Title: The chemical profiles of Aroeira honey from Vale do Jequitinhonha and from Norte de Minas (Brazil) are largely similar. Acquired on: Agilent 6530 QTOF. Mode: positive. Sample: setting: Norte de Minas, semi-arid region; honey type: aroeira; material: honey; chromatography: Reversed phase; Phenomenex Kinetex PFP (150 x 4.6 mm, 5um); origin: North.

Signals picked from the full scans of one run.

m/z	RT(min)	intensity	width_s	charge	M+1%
128.951	1.17	2.5e4	3	-	-
121.051	1.18	2.7e4	11	-	-
391.284	1.22	5.0e3	54	1	34
106.065	1.33	7.5e3	3	-	-
149.023	1.33	8.7e4	10	1	9
922.010	1.33	2.6e4	31	1	23
116.976	1.55	5.7e3	63	-	-
136.931	2.06	6.5e3	55	-	-
127.024	2.08	7.0e3	4	-	-
110.009	2.09	5.0e4	4	1	14
413.267	2.09	7.4e3	9	1	28
182.963	2.09	4.4e4	3	-	-
184.960	2.09	1.3e4	3	1	18
183.963	2.09	1.3e4	3	-	-
172.934	2.09	1.2e4	3	-	-
198.940	2.09	1.1e4	2	1	20
174.931	2.09	7.7e3	3	-	-
101.977	2.09	5.4e3	4	-	-
102.944	2.09	5.4e3	5	-	-
108.963	2.09	5.4e3	3	-	-
922.010	2.10	3.9e4	5	1	19
301.142	2.10	3.6e4	4	1	17
182.902	2.10	1.7e4	4	-	-
169.895	2.10	1.1e4	3	-	-
106.065	2.10	9.6e3	3	1	14
149.023	2.11	6.9e4	7	1	10
120.954	2.11	6.7e3	7	-	-
959.966	2.21	1.0e4	6	1	22
429.240	2.22	1.2e4	7	-	-
274.874	2.24	9.8e3	3	-	-
264.845	2.24	6.3e3	3	-	-
122.925	2.25	2.8e4	3	-	-
112.896	2.25	1.8e4	4	-	-
290.847	2.25	1.4e4	2	-	-
206.886	2.25	7.7e3	3	-	-
114.893	2.25	9.0e3	4	-	-
280.819	2.25	5.0e3	2	-	-
162.076	2.28	5.4e3	4	-	-
380.096	2.29	2.6e4	3	1	13
364.122	2.29	1.1e4	3	1	12
110.071	2.30	1.2e4	4	1	7
342.140	2.30	9.0e4	3	1	13
206.103	2.30	3.6e4	3	1	7
318.130	2.30	3.1e4	5	1	15
324.129	2.30	2.9e4	4	1	15
306.119	2.30	1.7e4	3	1	16
300.119	2.30	1.6e4	5	-	-
238.119	2.30	9.4e3	5	1	17
282.109	2.30	7.4e3	4	1	23
188.092	2.30	5.7e3	4	-	-
326.145	2.32	9.1e3	4	1	15
121.051	2.35	5.1e3	7	-	-
280.140	2.36	3.4e4	5	1	13
265.024	2.36	8.4e3	3	-	-
296.134	2.37	1.0e4	6	1	17
219.019	2.37	7.3e3	4	-	-
266.161	2.38	3.1e5	3	1	12
154.134	2.38	5.1e4	3	1	12
198.124	2.38	2.1e4	3	1	12
435.058	2.38	9.3e3	3	-	-
106.065	2.38	9.2e3	3	-	-
122.096	2.38	4.9e3	3	-	-
149.023	2.39	5.3e4	2	1	11
234.097	2.39	2.6e4	4	1	9
301.141	2.39	1.8e4	3	1	16
922.009	2.39	1.4e4	3	1	18
270.967	2.39	8.1e3	6	1	12
332.146	2.39	6.4e3	3	1	18
262.130	2.39	5.9e3	3	-	-
220.117	2.39	5.3e3	5	-	-
130.050	2.40	4.9e4	3	1	7
200.045	2.40	4.4e4	5	2	13
158.997	2.40	2.4e4	5	-	-
174.969	2.40	2.2e4	4	1	7
143.019	2.40	1.6e4	3	-	-
385.093	2.40	9.1e3	4	1	19
308.134	2.40	7.5e3	4	1	20
145.010	2.40	6.9e3	3	-	-
114.948	2.40	6.7e3	3	-	-
201.007	2.40	6.6e3	7	-	-
260.113	2.40	5.8e3	4	-	-
186.969	2.40	5.8e3	3	-	-
494.198	2.40	5.5e3	3	-	-
234.990	2.40	5.5e3	3	-	-
247.040	2.40	5.2e3	3	-	-
219.048	2.40	5.1e3	3	-	-
295.012	2.40	5.0e3	4	-	-
250.093	2.41	1.3e4	4	1	13
293.084	2.41	7.5e3	3	-	-
170.034	2.41	5.5e3	5	2	16
203.053	2.41	2.5e5	5	1	7
362.098	2.41	1.6e5	3	2	27
281.071	2.41	3.6e4	7	2	21
370.085	2.41	1.6e4	3	2	30
371.100	2.41	1.5e4	2	-	-
354.108	2.41	1.4e4	2	2	47
397.044	2.41	6.0e3	2	1	20
277.002	2.41	5.9e3	5	-	-
187.078	2.41	5.6e3	4	-	-
337.022	2.41	5.6e3	2	-	-
